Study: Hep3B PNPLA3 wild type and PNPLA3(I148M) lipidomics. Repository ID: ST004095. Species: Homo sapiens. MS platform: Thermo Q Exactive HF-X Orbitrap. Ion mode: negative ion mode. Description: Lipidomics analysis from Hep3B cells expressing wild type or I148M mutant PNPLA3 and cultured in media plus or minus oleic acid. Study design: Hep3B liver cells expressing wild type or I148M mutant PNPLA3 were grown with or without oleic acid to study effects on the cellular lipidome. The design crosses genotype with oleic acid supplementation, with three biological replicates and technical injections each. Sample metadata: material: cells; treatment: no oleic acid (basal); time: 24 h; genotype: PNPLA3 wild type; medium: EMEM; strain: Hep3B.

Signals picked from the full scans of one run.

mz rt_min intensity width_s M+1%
316.948 0.86 9.1e5 4 5
384.935 0.86 4.1e5 5 9
244.908 0.89 4.2e5 9 8
305.118 0.96 7.8e5 9 21
227.071 0.96 5.0e5 7 16
411.160 0.97 3.7e5 11 32
242.176 0.99 4.6e5 7 17
433.140 1.07 4.0e5 7 23
265.148 1.14 1.6e6 5 12
226.978 1.14 4.5e5 12 5
293.176 1.14 3.6e5 9 22
242.082 1.21 3.6e5 8 15
309.174 1.27 4.1e5 7 15
311.169 1.32 5.4e5 9 22
309.174 1.51 5.5e5 6 16
555.273 1.60 7.2e5 7 33
353.200 1.63 3.5e5 6 17
293.179 1.79 4.0e5 6 19
538.315 1.89 3.8e5 12 32
500.278 1.92 5.5e5 7 27
509.288 2.21 6.4e5 8 27
540.330 2.58 1.6e7 10 28
480.309 2.58 1.9e6 10 25
248.960 2.60 2.6e6 25 -
452.278 2.61 1.1e7 6 24
226.978 2.61 5.6e5 27 -
573.390 2.71 1.0e7 10 30
513.369 2.71 1.0e6 10 28
572.384 2.71 6.4e5 11 -
566.346 2.72 2.1e6 12 34
485.337 2.77 5.4e6 6 25
484.331 2.78 3.8e5 6 -
478.294 2.80 3.1e6 7 25
554.346 3.19 4.4e5 12 30
568.362 4.00 1.5e7 12 31
508.340 4.00 1.5e6 12 31
248.960 4.03 3.3e6 18 6
480.309 4.04 1.2e7 7 27
226.978 4.07 5.5e5 36 5
248.960 5.46 3.8e6 24 5
813.598 5.46 2.8e6 22 49
762.600 5.46 6.5e5 24 48
384.935 5.46 4.4e5 22 8
281.249 5.46 4.0e5 10 19
793.629 5.47 7.7e5 21 48
859.587 5.47 4.3e5 22 71
226.978 5.49 5.3e5 28 -
465.304 5.94 1.5e6 7 31
813.598 6.20 1.1e6 17 51
745.610 6.20 9.2e5 30 52
793.629 6.26 3.9e5 16 50
492.346 6.75 6.2e5 7 26
793.629 7.13 6.5e5 9 -
859.588 7.13 5.6e5 9 66
384.935 7.14 4.3e5 10 6
765.471 7.40 4.3e5 6 56
865.503 7.49 2.0e7 6 54
813.598 7.49 5.2e6 6 54
793.629 7.49 1.9e6 6 42
745.611 7.49 1.4e6 72 52
859.588 7.49 8.4e5 7 57
933.490 7.49 5.9e5 6 74
762.601 7.49 5.9e5 78 72
725.642 7.49 3.9e5 19 70
1001.478 7.49 3.4e5 6 55
226.978 7.50 8.7e5 33 5
791.487 7.59 2.3e6 7 51
536.372 7.73 3.6e5 7 32
841.503 7.75 6.5e5 7 54
867.519 7.86 1.3e6 6 58
817.503 7.92 1.6e6 8 47
776.499 8.08 5.7e5 6 42
228.905 8.21 3.5e5 96 -
805.503 8.24 8.9e5 7 48
867.518 8.29 1.6e6 6 55
843.518 8.29 5.8e5 11 46
855.503 8.41 4.8e5 5 44
769.504 8.51 3.7e5 14 46
796.514 8.54 2.4e6 13 48
446.376 8.62 5.6e5 8 35
708.461 8.63 9.3e5 6 45
869.534 8.70 5.1e5 7 56
248.960 8.74 5.0e6 93 -
822.529 8.74 2.8e6 22 47
793.503 8.76 8.7e6 7 48
1167.701 8.77 3.7e5 6 71
212.979 8.77 3.4e5 106 -
734.477 8.80 4.8e6 7 45
855.503 8.82 3.2e6 6 51
769.571 8.86 1.7e6 15 47
701.584 8.88 6.2e5 14 50
271.016 8.88 3.7e5 39 -
719.487 8.89 1.3e6 11 40
819.519 8.92 3.0e7 12 52
745.610 8.92 1.9e6 14 47
881.519 8.92 1.4e6 9 57
859.588 8.92 5.1e5 17 72
813.598 8.94 4.6e6 17 53
793.629 8.94 1.5e6 20 54
887.506 8.94 8.9e5 12 47
725.642 8.94 6.5e5 15 51
719.535 8.98 4.0e6 12 43
780.482 9.00 2.8e6 8 47
745.503 9.09 3.2e6 14 47
769.571 9.12 7.4e5 30 53
869.519 9.12 4.9e5 5 45
806.498 9.12 3.9e5 9 45
767.487 9.17 4.4e5 6 44
1151.705 9.18 1.1e6 6 57
795.519 9.18 9.9e5 12 -
845.534 9.18 7.9e5 9 58
722.498 9.20 9.2e6 14 42
685.528 9.20 5.3e5 10 42
745.550 9.21 8.9e6 12 45
734.477 9.26 3.4e6 7 48
778.515 9.30 1.3e6 6 46
848.545 9.32 1.5e6 17 55
898.561 9.32 4.2e5 11 53
821.534 9.33 1.4e6 12 -
810.531 9.33 8.2e5 13 51
748.514 9.38 1.1e7 20 44
816.501 9.38 4.3e5 16 38
881.519 9.41 1.0e7 6 52
760.492 9.42 6.3e6 8 46
771.518 9.42 1.8e6 23 50
949.507 9.42 3.8e5 6 47
836.545 9.44 4.6e5 14 53
798.529 9.50 5.5e6 12 46
907.534 9.50 2.1e6 8 55
660.461 9.50 9.7e5 8 40
828.480 9.57 3.7e5 8 42
806.498 9.59 1.1e7 8 60
564.403 9.60 6.6e5 8 36
710.477 9.62 3.6e6 8 45
733.503 9.62 4.7e5 9 34
686.477 9.66 1.8e6 7 45
795.519 9.66 4.5e5 7 -
874.561 9.66 4.3e5 11 53
774.529 9.68 7.1e6 26 48
833.518 9.69 2.6e6 11 42
832.514 9.69 2.5e6 11 -
925.506 9.75 9.4e5 6 56
793.503 9.75 5.6e5 7 51
857.519 9.77 4.0e7 6 50
1271.747 9.77 8.7e5 7 66
736.492 9.79 1.5e7 8 47
759.519 9.79 1.3e6 13 45
693.471 9.79 7.9e5 7 37
786.505 9.79 5.2e5 10 60
735.554 9.79 5.2e5 12 -
762.600 9.79 4.2e5 19 64
673.528 9.80 3.4e5 11 37
733.550 9.83 4.9e6 12 43
821.534 9.83 1.4e6 12 55
797.534 9.83 7.8e5 17 -
883.534 9.84 2.9e7 9 52
293.176 9.84 3.6e5 83 27
951.522 9.86 9.9e5 8 52
819.519 9.86 4.8e5 7 75
762.506 9.90 7.5e5 8 -
910.553 9.90 4.2e5 10 27
782.498 9.96 1.8e7 8 46
732.483 9.96 9.3e6 11 44
909.550 9.96 6.9e5 10 -
804.479 9.96 5.0e5 9 53
719.487 9.98 5.3e6 8 40
836.545 9.98 4.1e5 12 -
859.535 10.01 8.4e5 10 52
712.493 10.02 2.8e6 7 44
736.518 10.02 2.3e6 9 43
808.514 10.05 6.1e6 8 49
745.503 10.05 1.7e6 12 44
748.488 10.07 5.5e5 4 48
769.503 10.10 1.8e6 7 43
1604.090 10.11 7.4e5 9 100
960.520 10.11 3.4e5 13 -
824.545 10.13 6.2e7 12 50
892.532 10.13 1.8e6 12 48
763.509 10.13 3.6e5 7 -
758.498 10.14 4.5e6 9 40
1068.669 10.16 3.0e6 7 60
762.532 10.19 3.0e6 9 43
853.570 10.19 3.4e5 12 -
721.503 10.20 1.5e6 7 47
795.519 10.20 8.7e5 9 56
850.561 10.22 7.7e6 14 56
895.534 10.22 4.2e5 6 49
725.642 10.26 9.9e5 61 -
1516.037 10.26 3.8e5 8 114
736.493 10.27 5.6e7 7 47
821.534 10.27 2.7e6 7 48
828.563 10.27 2.0e6 6 50
804.480 10.27 1.2e6 8 56
1473.991 10.27 4.4e5 4 94
847.549 10.29 9.1e5 9 -
231.931 10.30 6.6e6 4 -
235.926 10.30 1.8e6 4 -
299.919 10.30 7.3e5 5 -
311.169 10.30 6.8e5 4 14
249.978 10.30 6.7e5 4 -
325.184 10.30 5.1e5 4 -
473.282 10.30 4.9e5 4 -
800.545 10.33 4.4e6 29 50
812.546 10.33 1.2e6 14 49
848.552 10.33 4.5e5 10 -
747.519 10.36 9.9e6 12 46
859.534 10.36 4.9e6 5 52
771.519 10.36 4.4e5 12 48
762.507 10.38 3.7e7 8 50
729.616 10.38 8.0e6 14 49
746.610 10.38 1.7e6 18 40
830.495 10.38 1.0e6 9 50
820.514 10.42 9.6e5 8 68
883.535 10.44 6.4e6 6 51
885.549 10.44 3.2e6 10 49
709.647 10.44 2.1e6 16 46
622.466 10.44 1.3e6 7 38
554.479 10.44 1.2e6 7 44
719.587 10.44 5.4e5 14 -
726.644 10.44 4.8e5 40 40
773.534 10.45 2.0e7 14 50
797.603 10.45 9.7e6 14 50
724.493 10.45 1.3e6 7 42
839.565 10.45 5.7e5 17 29
843.593 10.45 5.6e5 12 74
847.534 10.45 4.4e5 8 -
700.493 10.47 6.5e5 7 43
906.617 10.47 5.2e5 7 55
712.493 10.48 1.8e6 8 40
838.561 10.50 1.0e6 19 -
753.542 10.50 1.0e6 9 51
841.522 10.50 5.6e5 11 47
248.960 10.51 2.6e6 17 -
383.353 10.51 3.7e5 8 28
777.634 10.54 2.3e6 13 48
762.533 10.54 8.3e5 6 35
815.604 10.54 4.1e5 23 21
784.514 10.56 7.2e6 9 45
788.546 10.56 1.9e6 26 54
746.498 10.56 1.2e6 12 -
871.535 10.57 3.6e6 6 60
750.506 10.57 3.5e6 8 48
897.550 10.60 8.1e5 8 58
747.566 10.63 6.6e7 8 46
808.513 10.63 4.1e6 8 48
687.544 10.63 3.9e6 8 48
815.555 10.63 2.1e6 11 44
740.547 10.65 1.4e7 7 42
1450.133 10.65 9.0e5 7 93
797.603 10.66 5.6e6 13 53
739.542 10.66 9.1e5 6 -
814.560 10.66 7.3e5 12 -
648.482 10.67 2.2e6 10 44
580.495 10.69 2.6e6 7 39
1553.125 10.69 3.6e5 7 83
850.561 10.75 2.5e7 9 53
777.634 10.75 1.0e6 6 55
918.548 10.75 6.8e5 8 60
729.616 10.78 6.1e6 16 47
659.514 10.78 1.1e6 5 55
709.647 10.78 1.1e6 12 54
747.610 10.78 5.4e5 8 -
473.282 10.78 3.7e5 13 28
771.518 10.78 3.7e5 11 61
1556.087 10.78 3.5e5 10 124
773.534 10.80 4.6e6 7 -
745.610 10.80 2.3e6 10 -
733.503 10.80 1.4e6 7 44
796.515 10.80 9.8e5 8 45
795.519 10.80 5.4e5 5 -
747.520 10.80 4.8e5 6 59
561.227 10.80 3.8e5 6 -
505.351 10.80 3.6e5 7 -
799.550 10.81 5.3e6 7 -
782.638 10.81 4.7e6 12 46
726.509 10.81 1.4e6 6 53
738.509 10.81 1.2e6 7 49
761.532 10.81 7.0e5 6 -
563.228 10.81 5.3e5 6 26
1456.056 10.82 5.6e5 6 99
560.228 10.82 3.8e5 6 -
659.466 10.82 3.5e5 6 44
744.564 10.84 6.6e6 5 47
248.960 10.84 5.4e6 9 4
885.550 10.84 1.4e6 5 51
698.558 10.84 7.8e5 4 43
759.519 10.84 6.5e5 7 55
822.530 10.84 3.5e5 9 41
750.530 10.85 4.0e7 14 43
876.576 10.85 2.9e6 12 55
690.508 10.85 1.2e6 12 41
818.517 10.85 1.0e6 13 50
762.591 10.85 6.6e5 10 46
762.443 10.85 4.1e5 6 45
719.587 10.85 3.5e5 10 54
812.550 10.87 2.2e6 4 46
1468.037 10.87 1.1e6 7 90
762.508 10.91 8.6e7 10 47
830.496 10.91 1.5e6 9 53
859.534 10.91 1.2e6 7 53
1526.021 10.91 7.8e5 6 85
1494.054 10.94 1.4e6 6 105
1482.073 10.96 8.2e5 8 85
838.560 10.96 7.2e5 8 53
214.451 10.96 3.9e5 19 -
773.582 10.97 3.0e6 7 40
766.518 10.97 4.6e5 11 27
844.532 10.99 2.6e6 17 47
1520.069 10.99 1.1e6 7 86
662.477 10.99 6.5e5 6 43
776.545 11.00 1.6e8 17 46
788.523 11.00 3.1e7 9 50
716.524 11.00 4.3e6 15 44
1508.090 11.00 3.1e6 9 104
770.278 11.00 4.2e5 11 -
782.888 11.00 4.2e5 15 -
856.512 11.01 5.3e5 8 39
720.498 11.03 3.7e5 7 70
909.549 11.04 9.1e6 5 53
826.634 11.07 6.5e5 10 -
1558.106 11.09 2.7e6 10 89
746.515 11.09 4.2e5 10 49
1534.104 11.10 7.8e5 12 69
1584.122 11.10 7.5e5 12 102
826.561 11.12 9.9e7 11 52
894.548 11.12 1.6e6 11 53
1608.120 11.13 1.1e6 8 106
688.492 11.17 2.0e7 8 41
1420.039 11.17 4.1e5 8 68
860.545 11.21 4.7e5 8 -
852.576 11.23 1.6e7 13 51
861.550 11.23 3.5e6 11 52
787.550 11.23 6.8e5 13 39
856.513 11.23 5.2e5 4 54
873.550 11.23 4.0e5 8 67
792.555 11.23 3.5e5 12 -
834.529 11.25 3.7e7 8 52
1566.074 11.25 4.7e5 10 119
1520.069 11.26 8.1e5 8 72
750.585 11.26 7.6e5 11 37
1574.040 11.26 7.4e5 6 94
840.553 11.28 7.7e5 6 47
714.508 11.29 1.3e7 10 44
806.496 11.29 2.1e6 7 52
568.495 11.29 1.5e6 7 45
1470.053 11.29 1.4e6 8 84
738.146 11.29 5.4e5 6 -
738.891 11.29 5.0e5 7 58
1546.084 11.29 4.9e5 9 105
636.483 11.29 4.4e5 8 42
1454.021 11.29 3.9e5 5 71
738.509 11.31 1.7e8 8 46
1478.022 11.31 2.4e6 6 103
749.581 11.31 1.9e6 10 -
744.392 11.31 5.1e5 5 -
732.695 11.31 5.1e5 4 -
868.466 11.31 4.6e5 7 35
1496.068 11.32 1.6e6 7 90
1504.038 11.34 1.4e6 5 85
214.455 11.34 5.0e5 17 -
760.514 11.35 1.2e7 14 41
721.503 11.35 6.1e6 7 41
1625.063 11.37 8.7e5 6 95
821.534 11.37 5.0e5 8 67
806.573 11.37 3.4e5 19 -
886.040 11.38 6.2e5 7 -
893.280 11.38 3.9e5 7 -
1617.093 11.38 3.9e5 6 115
885.550 11.39 1.6e8 7 53
802.561 11.39 5.7e7 17 -
1651.080 11.39 2.0e6 6 101
1643.110 11.39 1.4e6 6 117
1772.105 11.39 1.3e6 4 100
1522.085 11.39 1.2e6 10 95
1634.073 11.39 5.2e5 4 82
877.921 11.39 4.3e5 6 -
231.931 11.41 2.1e6 8 -
953.537 11.41 1.5e6 7 57
832.511 11.41 1.4e6 10 53
1530.053 11.41 8.4e5 9 99
214.451 11.41 4.5e5 7 -
764.524 11.42 1.0e8 10 49
803.564 11.44 2.8e7 17 28
747.519 11.44 2.3e7 10 45
848.545 11.45 5.4e5 13 -
911.566 11.47 5.7e6 6 51
743.540 11.47 6.1e5 24 -
1561.125 11.47 5.2e5 15 46
790.539 11.50 5.3e6 9 52
870.548 11.50 1.2e6 17 46
1472.068 11.52 3.6e5 8 86
714.508 11.54 3.1e7 8 44
782.496 11.54 9.4e5 8 42
773.534 11.55 2.1e6 15 -
761.578 11.55 8.1e5 14 48
814.560 11.55 5.3e5 12 49
861.550 11.58 1.7e6 7 53
774.537 11.60 1.1e6 14 -
810.530 11.61 4.5e7 9 49
878.517 11.61 3.8e5 11 53
